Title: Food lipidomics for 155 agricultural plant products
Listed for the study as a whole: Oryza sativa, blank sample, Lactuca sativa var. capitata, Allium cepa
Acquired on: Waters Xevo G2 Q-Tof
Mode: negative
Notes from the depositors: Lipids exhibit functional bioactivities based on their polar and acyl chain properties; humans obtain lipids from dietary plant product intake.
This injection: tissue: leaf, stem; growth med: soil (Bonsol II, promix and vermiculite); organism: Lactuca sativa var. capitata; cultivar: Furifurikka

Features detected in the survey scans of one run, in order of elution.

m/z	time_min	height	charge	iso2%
739.4460	12.12	1.6e2	-	-
110.0380	12.12	2.3e2	-	-
119.9474	12.13	3.1e2	-	-
494.1059	12.13	1.6e2	-	-
106.0433	12.14	4.2e2	-	-
691.4380	12.14	3.1e2	-	-
123.0554	12.14	1.9e2	-	-
127.0508	12.14	1.6e2	-	-
669.4448	12.14	6.1e2	-	-
144.8835	12.14	2.8e2	-	-
320.7096	12.15	3.0e2	-	-
758.4556	12.15	2.4e2	-	-
187.9364	12.15	3.9e2	-	-
148.0524	12.16	1.9e2	-	-
739.4547	12.17	1.7e2	-	-
139.0047	12.17	2.6e2	-	-
136.0517	12.17	1.9e2	-	-
146.9708	12.18	2.7e2	-	-
694.4571	12.18	4.5e2	-	-
182.8381	12.18	1.9e2	-	-
320.7166	12.19	3.2e2	-	-
144.8830	12.19	2.9e2	-	-
219.8416	12.19	1.5e2	-	-
109.0430	12.20	6.3e2	-	-
734.4747	12.20	2.4e2	-	-
136.0483	12.21	3.8e2	-	-
739.4436	12.21	1.6e2	-	-
697.4711	12.21	4.0e2	1	-
322.7186	12.21	2.8e2	-	-
142.8792	12.21	2.6e2	-	-
137.0067	12.21	2.5e2	-	-
124.0502	12.22	2.9e2	-	-
134.0353	12.22	2.4e2	-	-
734.4530	12.22	2.3e2	-	-
937.5290	12.22	2.6e2	-	-
769.4425	12.22	2.0e2	-	-
100.9329	12.24	2.2e2	-	-
793.4360	12.24	3.3e2	-	-
791.4112	12.24	3.0e2	-	-
670.4411	12.24	3.3e2	-	-
158.9759	12.25	1.8e2	-	-
763.4442	12.26	2.0e2	-	-
734.4667	12.26	2.5e2	-	-
146.9654	12.27	4.2e2	-	-
780.4517	12.27	2.6e2	-	-
322.7119	12.27	2.4e2	-	-
757.4487	12.27	2.0e2	-	-
144.8870	12.27	1.9e2	-	-
195.8101	12.27	1.9e2	-	-
694.4461	12.28	3.7e2	-	-
123.0565	12.29	2.1e2	-	-
734.4604	12.29	2.0e2	-	-
729.4054	12.29	6.0e2	-	-
697.4811	12.30	4.7e2	-	-
691.4232	12.30	2.9e2	-	-
756.4626	12.30	2.7e2	-	-
320.7208	12.30	2.6e2	-	-
106.0388	12.30	2.2e2	-	-
951.5148	12.30	2.2e2	-	-
195.8095	12.31	2.7e2	-	-
320.7159	12.31	2.2e2	-	-
124.0514	12.32	2.8e2	-	-
142.8834	12.32	2.9e2	-	-
938.5445	12.32	3.2e2	-	-
182.8362	12.33	3.7e2	-	-
691.4384	12.33	1.7e2	-	-
197.8008	12.33	1.6e2	-	-
670.4589	12.33	3.5e2	-	-
123.0583	12.33	1.9e2	-	-
791.4159	12.34	1.6e2	-	-
763.4491	12.35	2.5e2	-	-
937.5340	12.35	2.5e2	-	-
158.9773	12.35	2.2e2	-	-
106.0385	12.35	1.7e2	-	-
146.9678	12.36	3.1e2	-	-
197.8073	12.36	2.6e2	-	-
698.5001	12.36	1.8e2	-	-
672.4702	12.36	6.8e2	1	-
110.0382	12.37	2.8e2	-	-
485.2770	12.37	2.2e2	-	-
134.0339	12.37	1.8e2	-	-
100.9327	12.37	2.8e2	-	-
322.7190	12.37	2.8e2	-	-
127.0503	12.37	1.8e2	-	-
729.4302	12.38	1.7e2	-	-
187.9460	12.38	2.5e2	-	-
938.5243	12.40	1.8e2	-	-
182.8381	12.40	2.4e2	-	-
130.0385	12.40	2.1e2	-	-
123.0558	12.40	2.0e2	-	-
106.0415	12.41	2.1e2	-	-
135.0511	12.41	1.8e2	-	-
697.4646	12.41	3.9e2	-	-
158.9742	12.41	2.4e2	-	-
219.8499	12.41	1.7e2	-	-
187.9380	12.42	3.8e2	-	-
697.4812	12.43	6.5e2	-	-
672.4694	12.43	4.8e2	-	-
758.4732	12.43	1.7e2	-	-
756.4489	12.43	2.8e2	-	-
670.4543	12.43	2.8e2	-	-
139.0038	12.43	2.7e2	-	-
137.0091	12.43	1.8e2	-	-
148.0494	12.44	2.3e2	-	-
146.9647	12.44	2.6e2	-	-
123.0578	12.44	1.9e2	-	-
322.7177	12.45	3.6e2	-	-
187.9418	12.45	1.8e2	-	-
696.4553	12.47	4.1e2	-	-
148.0549	12.48	2.0e2	-	-
791.4253	12.48	1.8e2	-	-
670.4512	12.49	4.2e2	-	-
697.4718	12.49	6.5e2	-	-
142.8828	12.49	2.4e2	-	-
753.4186	12.49	2.1e2	-	-
112.9935	12.50	1.9e2	-	-
144.8812	12.51	4.6e2	-	-
195.8151	12.51	1.9e2	-	-
158.9774	12.51	1.6e2	-	-
793.4271	12.51	3.1e2	-	-
136.0523	12.51	1.8e2	-	-
669.4616	12.52	4.7e2	-	-
756.4253	12.52	4.5e2	-	-
194.0838	12.52	2.7e2	-	-
485.2749	12.52	2.2e2	-	-
734.4645	12.52	1.6e2	-	-
694.4653	12.52	4.1e2	-	-
219.8476	12.52	1.8e2	-	-
672.4750	12.53	5.7e2	-	-
197.8103	12.54	2.8e2	-	-
793.4328	12.54	2.7e2	-	-
137.0090	12.54	2.0e2	-	-
756.4732	12.54	3.3e2	-	-
769.4445	12.54	1.9e2	-	-
112.9980	12.54	1.7e2	-	-
146.9590	12.55	1.7e2	-	-
106.0404	12.55	1.7e2	-	-
673.4824	12.55	1.9e2	-	-
158.9806	12.55	1.8e2	-	-
696.4674	12.56	6.6e2	-	-
139.0057	12.56	2.8e2	-	-
813.3896	12.56	1.9e2	-	-
672.4649	12.57	6.3e2	-	-
729.4196	12.57	3.4e2	-	-
734.4581	12.57	3.2e2	-	-
756.4435	12.57	3.2e2	-	-
791.4111	12.57	2.7e2	-	-
134.0350	12.57	2.0e2	-	-
148.0532	12.58	2.7e2	-	-
187.9409	12.58	1.6e2	-	-
698.4866	12.58	2.0e2	-	-
144.8823	12.59	4.8e2	-	-
669.4456	12.60	5.4e2	-	-
100.9343	12.60	2.0e2	-	-
699.4933	12.60	1.8e2	-	-
692.4447	12.60	1.7e2	-	-
107.0292	12.61	2.5e2	-	-
791.4271	12.62	1.9e2	-	-
756.4424	12.62	2.3e2	-	-
842.5983	12.62	1.9e2	-	-
937.5385	12.62	1.7e2	-	-
793.4264	12.62	2.7e2	-	-
729.4222	12.62	1.7e2	-	-
146.9659	12.63	2.8e2	-	-
780.4497	12.63	1.9e2	-	-
110.0425	12.64	1.6e2	-	-
758.4609	12.64	2.0e2	-	-
320.7190	12.65	4.0e2	-	-
697.4836	12.65	6.7e2	-	-
142.8811	12.65	4.7e2	-	-
791.4122	12.65	3.0e2	-	-
670.4516	12.66	3.1e2	-	-
699.5017	12.66	1.8e2	-	-
739.4482	12.66	1.7e2	-	-
106.0421	12.66	2.7e2	-	-
107.0252	12.66	1.6e2	-	-
322.7150	12.67	1.7e2	-	-
769.4407	12.68	3.2e2	-	-
758.4712	12.68	2.6e2	-	-
100.9337	12.68	1.8e2	-	-
734.4598	12.69	2.5e2	-	-
138.0194	12.69	1.9e2	-	-
124.0510	12.70	3.7e2	-	-
158.9759	12.70	2.3e2	-	-
729.4090	12.70	2.2e2	-	-
694.4606	12.71	5.9e2	-	-
813.3825	12.71	1.9e2	-	-
123.0551	12.71	1.7e2	-	-
763.4542	12.71	1.6e2	-	-
692.4389	12.71	1.6e2	-	-
320.7081	12.72	4.9e2	-	-
815.4246	12.72	1.7e2	-	-
142.8850	12.72	2.2e2	-	-
694.4513	12.73	5.2e2	-	-
256.8649	12.73	2.7e2	-	-
112.9808	12.73	2.2e2	-	-
770.4390	12.73	2.0e2	-	-
324.7104	12.73	1.7e2	-	-
670.4622	12.73	3.6e2	-	-
231.9276	12.73	2.0e2	-	-
